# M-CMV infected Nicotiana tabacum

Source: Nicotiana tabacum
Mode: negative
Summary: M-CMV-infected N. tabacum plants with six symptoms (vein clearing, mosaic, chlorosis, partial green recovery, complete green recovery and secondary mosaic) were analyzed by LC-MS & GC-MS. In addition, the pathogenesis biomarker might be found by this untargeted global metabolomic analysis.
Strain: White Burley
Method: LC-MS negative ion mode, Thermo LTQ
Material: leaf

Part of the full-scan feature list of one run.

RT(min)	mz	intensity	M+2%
6.07	722.6	1.6e3	-
6.07	432.5	1.3e3	-
6.07	291.4	8.9e2	-
6.07	755.7	6.9e2	-
6.08	873.2	6.0e3	-
6.08	372.2	3.7e3	-
6.08	398.1	3.1e3	-
6.08	695.3	2.8e3	-
6.08	970.8	2.5e3	-
6.08	225.1	1.8e3	-
6.08	891.3	1.7e3	-
6.08	657.3	1.6e3	-
6.08	351.5	1.1e3	-
6.09	371.4	2.9e3	-
6.09	596.1	2.5e3	-
6.09	465.7	2.2e3	-
6.09	867.6	1.8e3	-
6.09	391.5	1.8e3	-
6.09	697.5	1.6e3	-
6.09	589.7	1.4e3	-
6.09	86.0	1.1e3	-
6.09	781.7	1.7e3	-
6.09	453.6	1.3e3	-
6.10	640.8	2.8e3	-
6.10	971.9	1.9e3	-
6.10	307.4	9.9e2	-
6.11	400.2	5.4e3	-
6.11	167.1	4.1e3	-
6.11	395.6	3.5e3	-
6.11	676.3	3.1e3	-
6.11	364.5	2.0e3	-
6.11	686.8	2.0e3	-
6.11	703.6	1.9e3	-
6.11	917.6	1.8e3	-
6.11	779.8	1.7e3	-
6.11	627.8	1.6e3	-
6.11	107.9	1.6e3	-
6.11	503.7	1.5e3	-
6.11	315.4	1.4e3	-
6.11	496.5	1.1e3	-
